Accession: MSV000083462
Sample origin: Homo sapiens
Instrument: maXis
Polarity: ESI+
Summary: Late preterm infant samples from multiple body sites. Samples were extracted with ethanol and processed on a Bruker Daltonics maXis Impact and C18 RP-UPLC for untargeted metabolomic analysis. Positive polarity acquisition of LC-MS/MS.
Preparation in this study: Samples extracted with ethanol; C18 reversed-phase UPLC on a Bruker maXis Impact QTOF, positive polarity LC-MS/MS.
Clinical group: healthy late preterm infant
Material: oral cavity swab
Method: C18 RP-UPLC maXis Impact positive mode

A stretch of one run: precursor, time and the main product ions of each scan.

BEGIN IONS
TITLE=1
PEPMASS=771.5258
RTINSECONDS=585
771.523 100
749.027 2
679.471 3
677.455 2
621.425 4
591.370 2
563.370 3
533.337 2
505.334 2
447.290 3
365.145 2
338.113 2
337.104 4
313.198 2
233.175 4
175.136 3
117.091 5
87.044 5
END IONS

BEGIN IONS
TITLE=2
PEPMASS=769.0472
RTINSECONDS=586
748.518 38
337.110 100
175.133 31
157.123 45
117.093 41
115.076 66
87.045 71
81.033 31
END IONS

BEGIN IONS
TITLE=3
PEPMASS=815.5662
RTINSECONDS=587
815.569 100
795.554 2
738.514 1
737.510 2
680.464 2
679.463 4
622.426 2
621.419 4
564.389 1
563.383 6
561.368 2
506.336 2
505.338 6
447.294 4
390.258 2
389.252 5
337.111 4
331.209 1
291.228 1
244.168 2
233.180 2
215.150 1
186.124 3
175.132 5
157.122 4
157.106 2
117.091 7
115.076 2
END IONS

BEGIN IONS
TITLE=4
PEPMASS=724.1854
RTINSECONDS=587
679.480 30
563.386 58
496.834 41
496.333 38
467.820 31
447.300 43
438.286 44
409.278 36
389.251 51
380.249 47
371.250 38
365.144 39
337.109 58
215.146 52
175.132 40
157.124 39
117.093 100
115.078 36
END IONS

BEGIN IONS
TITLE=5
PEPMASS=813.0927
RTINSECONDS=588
795.549 29
738.531 16
737.507 35
679.471 39
622.421 17
621.422 50
564.386 20
563.384 40
506.348 22
505.335 45
448.307 15
447.294 49
390.257 14
389.254 46
371.240 20
365.138 18
337.108 37
331.215 15
313.201 20
302.218 14
244.167 19
233.174 32
215.146 34
186.126 49
175.133 54
157.103 16
117.091 100
108.086 21
END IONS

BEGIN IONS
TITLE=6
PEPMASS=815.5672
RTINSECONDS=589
815.569 100
796.557 1
795.552 2
738.511 1
737.504 3
679.464 5
622.424 1
621.421 4
564.384 2
563.381 4
506.344 1
505.340 6
448.301 2
447.295 6
429.290 1
389.255 3
337.105 1
331.212 2
313.200 1
244.168 1
233.178 2
215.147 2
186.127 2
177.121 1
175.134 3
157.123 2
157.105 2
117.091 4
END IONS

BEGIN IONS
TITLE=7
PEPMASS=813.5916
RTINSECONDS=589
795.554 35
737.516 56
680.473 23
679.467 56
622.426 32
621.425 88
564.379 23
563.382 55
561.366 28
506.340 32
505.335 81
448.296 22
447.294 96
389.255 76
337.108 34
331.215 25
313.204 30
273.190 27
244.168 19
233.175 21
215.148 25
186.125 57
175.135 86
157.121 42
157.105 59
117.091 100
115.076 38
99.080 29
END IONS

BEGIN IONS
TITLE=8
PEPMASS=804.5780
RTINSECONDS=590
802.893 53
795.549 39
737.507 42
680.467 26
679.466 48
677.449 21
622.426 24
621.421 80
564.385 28
563.382 92
561.368 22
506.343 24
505.336 83
448.298 25
447.298 100
389.255 84
331.211 35
313.202 23
291.218 22
233.177 61
186.126 52
175.134 98
157.124 43
157.104 52
117.091 100
115.076 43
99.081 38
87.045 20
END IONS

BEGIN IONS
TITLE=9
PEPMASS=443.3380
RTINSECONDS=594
443.337 100
389.172 8
315.099 7
259.037 4
END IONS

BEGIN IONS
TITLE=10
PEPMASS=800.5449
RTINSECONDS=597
800.545 100
795.557 7
745.524 10
745.177 4
737.514 11
679.461 4
622.420 4
621.420 6
563.380 5
561.370 4
505.343 6
503.326 5
447.294 10
445.285 4
417.252 4
409.280 6
389.249 10
365.142 5
337.110 11
331.211 4
313.202 4
186.124 5
175.135 12
157.123 10
117.091 9
115.077 9
99.082 6
87.044 11
END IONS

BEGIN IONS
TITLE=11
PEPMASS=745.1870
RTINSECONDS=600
745.186 100
737.498 7
680.477 5
679.457 5
621.426 4
583.402 7
563.377 6
554.379 6
525.354 6
505.343 4
496.838 7
496.336 8
467.819 6
467.312 5
447.294 8
439.301 5
438.282 4
409.271 12
389.252 7
371.243 4
351.226 6
337.103 13
331.213 4
313.202 4
233.174 4
175.133 4
117.091 7
99.081 4
END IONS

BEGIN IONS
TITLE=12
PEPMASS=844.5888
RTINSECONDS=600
844.591 100
842.591 1
795.536 2
738.508 3
737.509 2
680.468 2
679.463 5
622.437 3
621.424 4
564.386 1
563.389 6
506.343 2
505.339 8
503.326 1
448.307 2
447.297 5
389.252 7
337.108 5
331.206 3
291.220 2
244.170 3
233.177 3
206.140 2
186.125 2
175.133 3
157.106 5
117.091 4
99.082 2
END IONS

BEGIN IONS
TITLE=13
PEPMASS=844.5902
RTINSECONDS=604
844.590 100
796.554 2
795.549 3
738.508 2
737.512 2
680.466 2
679.465 4
622.432 1
621.423 5
564.383 2
563.383 5
505.339 5
448.302 2
447.293 4
390.257 1
389.251 3
337.106 2
331.213 2
244.169 2
233.176 3
215.145 1
186.126 3
175.133 4
157.122 3
157.105 3
117.091 5
115.075 2
99.081 2
END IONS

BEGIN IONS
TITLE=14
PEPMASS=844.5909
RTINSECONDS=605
844.589 100
796.555 1
795.550 3
739.510 1
737.504 4
680.472 2
679.467 5
622.433 2
621.423 5
564.387 2
563.378 5
505.340 5
448.306 2
447.294 6
389.255 4
337.105 1
331.212 2
313.200 2
244.168 2
233.175 3
215.147 1
186.125 6
175.137 4
157.124 2
157.108 2
117.091 6
115.075 2
99.081 2
END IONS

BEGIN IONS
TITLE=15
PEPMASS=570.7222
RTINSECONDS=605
570.722 100
568.707 3
564.390 3
563.380 3
505.336 5
481.233 6
438.798 3
423.192 4
389.251 3
365.148 5
338.108 3
337.105 6
307.105 3
261.139 4
249.065 7
247.048 7
233.114 3
232.114 8
204.091 4
203.096 8
175.131 3
175.075 5
174.074 9
155.081 3
133.087 4
117.091 5
END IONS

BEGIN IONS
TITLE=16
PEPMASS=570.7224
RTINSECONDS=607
570.724 100
563.379 6
505.335 9
467.812 5
447.296 6
389.248 4
367.142 4
337.106 5
305.103 4
290.158 4
251.063 5
249.061 7
247.047 4
232.112 8
177.076 4
175.070 8
174.074 8
155.078 6
115.076 5
END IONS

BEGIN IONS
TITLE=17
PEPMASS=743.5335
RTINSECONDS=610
738.515 36
737.506 66
679.459 34
621.416 52
612.421 36
563.381 34
554.371 38
525.360 69
505.337 63
496.843 56
496.334 100
467.812 37
467.308 67
447.294 61
438.799 39
438.297 67
409.275 62
389.253 74
371.242 28
351.224 30
337.105 32
331.209 33
313.198 33
233.177 66
215.145 31
186.124 58
175.134 76
117.093 85
END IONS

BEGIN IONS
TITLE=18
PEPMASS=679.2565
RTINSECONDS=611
367.144 4
366.143 24
365.138 100
338.109 9
337.107 54
END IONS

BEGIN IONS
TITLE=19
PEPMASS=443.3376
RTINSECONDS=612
443.336 100
389.167 6
315.099 16
259.040 5
END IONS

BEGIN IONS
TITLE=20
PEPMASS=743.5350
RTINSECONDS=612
737.512 95
679.464 59
621.427 54
583.399 43
554.885 37
554.380 37
525.352 40
524.350 36
505.332 48
496.837 45
496.334 95
467.814 45
467.313 67
447.300 100
438.792 32
438.289 58
409.274 70
389.252 74
380.254 50
351.229 31
337.105 42
291.220 32
273.192 33
186.126 48
175.134 72
157.125 37
117.091 56
99.079 33
END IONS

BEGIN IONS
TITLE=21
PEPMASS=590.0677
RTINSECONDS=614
590.071 100
563.375 4
539.277 2
505.330 3
496.341 2
467.815 2
467.306 2
447.298 5
438.294 2
409.267 6
389.255 3
380.246 3
371.247 2
331.212 4
313.200 3
307.083 2
305.088 2
290.161 2
249.065 3
232.118 3
209.035 2
204.091 3
203.095 7
175.130 3
175.070 4
174.071 5
155.082 2
117.092 2
END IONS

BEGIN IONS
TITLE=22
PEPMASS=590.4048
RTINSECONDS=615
590.405 100
587.553 2
563.375 4
539.280 3
505.338 7
467.316 2
447.292 7
438.294 3
423.194 2
409.267 2
390.258 2
389.250 4
380.247 2
365.137 2
331.211 2
313.201 3
261.136 4
249.064 3
233.112 3
232.114 3
203.095 2
175.133 2
175.070 3
174.073 5
155.082 2
155.056 2
117.092 2
99.081 2
END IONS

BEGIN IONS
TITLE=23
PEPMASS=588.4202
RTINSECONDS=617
586.057 25
563.382 47
558.018 63
505.335 56
481.233 42
467.311 56
448.295 22
447.297 100
438.791 25
438.287 39
409.266 49
389.250 49
366.148 22
331.213 33
322.207 25
290.161 24
261.140 26
249.065 34
232.114 79
209.036 22
204.092 28
203.095 93
175.074 26
174.074 84
155.077 34
117.092 63
99.081 33
END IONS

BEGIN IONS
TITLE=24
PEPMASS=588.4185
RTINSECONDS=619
586.044 46
563.379 54
558.020 100
505.344 76
496.331 24
481.231 29
467.313 40
448.298 29
447.295 74
438.289 70
423.191 22
389.256 47
365.143 25
351.225 27
331.212 46
290.148 25
261.136 36
249.052 32
233.179 29
233.116 25
232.114 64
204.093 42
203.097 33
186.124 23
174.073 90
117.091 27
115.074 22
99.084 28
END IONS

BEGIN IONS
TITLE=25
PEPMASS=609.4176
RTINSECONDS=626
609.418 100
563.383 5
505.341 6
496.334 2
467.318 2
448.303 3
447.294 6
445.285 2
438.290 4
429.284 2
409.262 3
390.264 2
389.250 5
380.246 3
351.226 2
331.208 3
328.179 2
262.134 2
261.136 2
249.044 2
233.109 2
203.086 2
186.124 2
175.134 4
174.073 5
155.079 3
117.091 3
115.074 3
END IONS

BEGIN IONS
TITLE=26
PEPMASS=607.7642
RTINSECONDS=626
605.435 36
563.376 64
506.345 26
505.343 54
496.332 66
467.809 31
467.311 55
466.306 28
447.302 100
445.277 32
438.793 44
409.774 34
409.273 64
389.252 76
380.247 31
371.241 68
322.209 26
313.199 56
262.136 38
233.112 28
232.113 32
203.095 62
186.123 41
174.072 46
157.124 30
157.106 38
117.093 49
115.075 45
END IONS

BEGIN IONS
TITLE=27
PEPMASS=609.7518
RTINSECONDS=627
609.752 100
564.382 2
563.381 4
554.382 2
525.355 3
505.340 6
503.323 2
496.335 3
467.309 4
447.298 8
445.279 2
438.291 4
409.270 2
389.253 5
387.235 2
371.241 2
365.155 2
331.213 2
313.199 2
261.134 2
249.065 3
233.175 2
232.115 3
209.034 2
207.019 2
175.133 2
174.072 4
117.090 3
END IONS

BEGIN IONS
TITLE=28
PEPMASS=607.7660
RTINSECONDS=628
564.390 22
563.381 52
525.852 23
525.351 21
505.337 76
496.335 31
467.818 37
467.315 20
447.295 100
445.274 21
438.290 35
429.282 20
409.771 24
409.266 29
389.250 71
380.247 26
371.245 21
342.221 26
331.210 21
313.202 28
290.157 27
249.062 21
232.114 43
203.094 50
186.126 27
174.071 33
157.105 23
117.091 67
END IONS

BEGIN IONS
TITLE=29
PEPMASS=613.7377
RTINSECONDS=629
611.089 17
610.754 47
610.419 100
610.084 58
609.753 16
598.319 8
563.378 13
539.277 8
505.335 14
481.232 8
447.294 13
389.250 12
365.145 16
309.099 8
307.112 8
305.087 10
251.056 8
249.065 26
247.051 14
233.115 8
232.113 15
211.029 7
209.033 9
207.015 12
204.095 15
203.094 23
174.073 28
155.079 8
END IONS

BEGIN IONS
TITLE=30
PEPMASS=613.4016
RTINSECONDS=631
611.084 4
610.752 18
610.419 66
610.086 100
609.751 50
597.315 5
564.385 4
563.383 7
539.273 5
505.337 7
483.225 4
481.239 5
447.290 7
423.194 7
365.150 11
307.103 7
261.136 4
251.062 4
249.064 11
247.049 7
233.112 4
232.115 6
211.029 4
209.032 6
203.092 8
175.071 7
174.072 14
99.082 4
END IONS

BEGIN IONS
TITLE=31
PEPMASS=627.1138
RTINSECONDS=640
625.037 15
624.037 100
623.036 13
621.421 24
564.388 8
563.378 18
542.010 12
525.354 8
505.339 20
496.333 10
467.309 12
447.294 21
445.277 7
438.289 14
409.777 8
409.272 16
389.256 18
380.245 11
371.245 8
351.228 10
331.211 7
233.174 9
203.094 9
175.135 10
174.072 13
117.090 17
115.076 11
99.081 11
END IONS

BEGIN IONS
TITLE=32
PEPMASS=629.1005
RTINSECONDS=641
629.100 100
622.426 3
621.423 7
583.398 2
564.373 2
563.379 6
525.352 2
505.334 7
496.336 5
467.816 2
467.311 7
447.295 10
438.793 2
438.290 4
409.269 7
389.251 9
380.753 2
380.248 5
371.244 3
351.230 3
342.225 2
313.202 3
249.065 3
232.115 3
203.094 4
175.132 3
174.072 3
117.091 5
END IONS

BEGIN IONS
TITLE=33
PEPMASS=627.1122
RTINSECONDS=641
625.037 19
624.038 100
623.035 10
622.419 10
621.421 25
563.378 23
506.344 10
505.336 20
496.330 12
467.308 16
448.297 10
447.294 34
438.792 12
438.288 13
409.271 17
389.252 32
380.250 19
331.208 9
313.200 11
261.136 10
233.176 9
232.116 11
203.094 13
186.125 12
175.134 16
174.073 10
155.077 10
117.091 18
END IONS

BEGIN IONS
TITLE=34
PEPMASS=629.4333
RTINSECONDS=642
629.434 100
622.422 6
621.421 10
563.382 11
525.356 4
506.337 3
505.338 14
496.331 5
467.815 4
467.315 11
448.293 3
447.294 12
438.791 5
438.293 7
409.269 7
389.253 10
380.246 9
371.241 4
313.198 7
232.115 5
204.093 3
203.094 5
186.126 8
175.133 4
174.073 6
157.121 4
157.104 4
117.091 8
END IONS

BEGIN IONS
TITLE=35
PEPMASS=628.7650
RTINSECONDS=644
628.764 100
622.420 3
621.422 7
564.380 3
563.380 8
525.355 3
505.337 9
496.336 4
467.812 3
467.313 4
447.297 10
438.793 3
438.293 6
409.270 5
389.253 9
380.249 4
371.245 3
351.227 3
331.211 2
313.202 4
307.105 2
249.063 3
204.092 2
203.094 4
175.133 3
174.072 5
155.079 3
117.091 6
END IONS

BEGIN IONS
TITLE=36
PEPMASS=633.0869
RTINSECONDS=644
630.432 14
630.103 43
629.765 100
629.434 89
629.095 12
621.422 11
597.316 13
563.381 16
505.337 18
481.236 7
447.300 10
423.192 12
389.255 8
365.151 13
307.109 11
262.128 7
261.135 9
249.063 16
247.048 10
232.112 17
211.027 7
209.032 11
203.092 12
191.024 7
175.071 9
174.074 22
117.091 8
99.080 10
END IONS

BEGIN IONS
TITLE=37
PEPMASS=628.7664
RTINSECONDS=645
628.765 100
622.426 3
621.420 8
563.378 7
525.349 2
505.338 11
496.837 2
496.331 4
467.312 5
447.296 9
438.291 4
409.771 3
409.269 7
389.252 8
380.250 3
371.244 3
331.211 4
313.198 3
249.065 3
232.115 4
203.094 4
186.125 3
175.132 4
174.073 4
157.121 2
155.078 3
117.091 5
99.080 3
END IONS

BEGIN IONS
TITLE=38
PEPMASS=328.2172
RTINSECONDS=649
281.903 15
279.906 22
263.894 26
261.896 49
258.886 25
256.891 38
253.906 19
251.909 42
245.884 17
243.889 23
240.873 29
238.879 52
235.896 45
234.902 16
233.901 100
230.890 20
228.894 45
220.869 37
217.886 15
215.892 24
210.885 29
192.874 15
149.060 21
133.974 17
118.968 26
117.960 17
116.973 58
115.965 22
END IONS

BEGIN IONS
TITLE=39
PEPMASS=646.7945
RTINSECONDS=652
621.422 28
563.380 21
554.372 11
525.347 9
506.339 9
505.343 26
496.334 13
467.818 9
467.314 29
448.301 8
447.293 19
445.277 11
438.791 9
438.295 21
409.270 14
389.253 32
387.239 10
380.246 9
371.246 8
351.233 11
337.105 100
261.135 8
233.179 10
175.134 10
174.071 12
157.122 10
117.091 27
115.074 14
END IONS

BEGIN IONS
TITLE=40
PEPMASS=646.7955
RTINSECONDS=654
622.424 14
621.423 36
563.380 33
505.335 48
503.321 18
496.333 24
467.311 28
447.295 42
438.293 33
429.287 19
409.769 23
409.269 28
390.258 18
389.257 40
380.248 23
371.243 18
351.223 17
337.107 100
331.215 14
233.177 20
186.124 24
175.134 24
157.123 21
157.105 23
155.078 15
117.091 39
115.076 17
99.081 16
END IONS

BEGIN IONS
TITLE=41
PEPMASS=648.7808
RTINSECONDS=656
648.781 100
622.425 6
621.423 14
564.382 5
563.381 12
506.339 4
505.338 13
496.837 7
496.334 10
467.311 10
448.293 5
447.296 17
438.795 7
438.289 10
409.268 10
389.253 14
380.754 4
380.250 13
371.242 6
351.230 5
338.110 8
337.108 48
331.213 6
313.199 5
232.116 5
186.126 6
175.134 6
117.091 9
END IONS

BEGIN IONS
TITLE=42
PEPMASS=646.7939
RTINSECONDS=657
622.421 29
621.420 63
564.386 22
563.378 71
525.356 27
506.335 23
505.338 77
496.836 22
496.335 39
467.313 37
447.295 91
438.796 23
438.291 53
409.769 21
409.270 41
389.253 85
380.245 40
371.241 26
351.226 24
337.106 100
331.211 22
313.199 37
233.175 34
232.114 22
186.125 24
175.133 46
117.091 49
115.077 22
END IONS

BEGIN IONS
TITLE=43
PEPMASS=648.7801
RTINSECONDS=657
648.782 100
621.421 13
563.379 10
525.355 5
506.341 4
505.338 15
496.833 5
496.335 9
467.310 9
448.302 6
447.294 14
438.792 8
438.292 10
409.770 4
409.270 10
389.254 11
380.751 4
380.249 9
371.241 4
351.228 7
337.106 31
331.210 4
313.201 4
186.126 5
175.135 9
174.073 4
157.104 4
117.091 10
END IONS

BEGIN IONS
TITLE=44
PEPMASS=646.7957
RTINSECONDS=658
622.422 32
621.422 88
564.381 24
563.378 72
525.352 50
505.338 92
496.837 36
496.335 56
467.814 28
467.314 42
448.298 21
447.295 100
438.791 27
438.290 77
409.769 33
409.269 74
390.255 21
389.253 78
380.252 34
371.243 27
351.225 24
337.106 67
313.199 28
233.176 36
232.114 23
186.125 28
175.133 52
117.091 74
END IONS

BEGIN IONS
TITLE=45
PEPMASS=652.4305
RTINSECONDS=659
649.788 16
649.451 42
649.113 86
648.783 81
648.448 19
622.420 6
621.426 10
597.319 6
563.379 9
505.329 5
483.226 6
481.237 10
423.194 7
365.143 8
338.110 14
337.106 100
307.104 14
251.059 5
249.065 10
247.049 8
232.113 10
209.029 6
204.093 5
203.093 13
191.024 5
174.073 20
155.080 5
117.091 8
END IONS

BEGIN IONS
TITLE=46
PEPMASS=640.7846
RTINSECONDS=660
622.425 17
621.421 49
603.412 15
583.398 16
563.375 49
525.855 20
525.356 17
505.337 55
496.836 20
496.330 35
467.315 42
447.296 100
438.790 26
438.293 56
409.773 22
409.270 51
389.252 45
380.253 48
351.231 19
331.213 19
313.200 25
233.178 33
186.124 18
175.133 44
157.123 21
117.091 54
115.076 19
99.079 17
END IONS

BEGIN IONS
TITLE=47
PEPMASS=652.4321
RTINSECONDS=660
649.783 10
649.447 41
649.117 73
648.780 77
648.450 14
621.419 11
563.381 13
539.273 9
505.337 7
447.290 8
423.194 8
365.146 13
338.110 14
337.106 100
307.105 8
305.092 6
261.135 6
249.064 13
247.052 7
233.116 6
232.117 10
209.033 7
207.019 6
204.092 6
203.094 14
174.072 12
155.080 8
117.089 6
END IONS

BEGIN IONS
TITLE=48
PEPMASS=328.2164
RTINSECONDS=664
279.907 19
263.892 35
262.895 14
261.896 52
258.888 16
256.889 32
253.909 28
251.911 53
245.881 16
243.887 14
240.877 27
238.882 54
235.897 68
234.903 16
233.903 100
230.891 27
228.895 74
222.866 16
220.872 25
217.888 14
215.890 22
210.886 28
149.061 13
133.975 17
118.967 18
117.959 17
116.972 48
115.964 35
END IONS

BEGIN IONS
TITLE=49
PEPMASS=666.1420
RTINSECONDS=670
622.424 26
621.419 64
619.406 27
564.379 27
563.381 64
554.877 32
525.860 31
525.353 27
506.344 33
505.334 87
496.837 28
467.311 40
448.298 30
447.296 100
438.790 32
438.291 72
409.766 23
409.273 47
389.252 81
371.243 28
313.201 31
233.176 36
186.126 28
175.133 44
157.104 26
117.091 60
115.075 50
99.081 24
END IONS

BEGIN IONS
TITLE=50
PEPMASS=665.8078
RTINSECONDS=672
622.425 23
621.421 64
563.378 74
525.359 28
506.340 27
505.335 60
503.320 23
496.333 54
467.813 33
467.313 53
447.296 100
438.794 29
438.291 55
409.775 23
409.270 54
389.255 59
380.751 20
380.246 48
371.243 24
351.227 42
342.224 22
313.199 30
233.173 19
215.148 23
186.125 46
175.133 49
117.092 56
81.031 20
END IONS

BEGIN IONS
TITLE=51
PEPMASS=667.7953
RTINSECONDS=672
667.794 100
622.428 4
621.423 8
563.379 7
554.374 5
525.854 3
525.356 4
505.340 7
496.333 5
467.315 7
448.301 4
447.294 12
438.798 4
438.290 7
409.773 4
409.267 9
389.250 9
380.250 6
371.243 3
351.228 4
331.212 3
313.200 4
233.175 3
186.126 4
175.133 5
174.074 3
157.103 4
117.091 6
END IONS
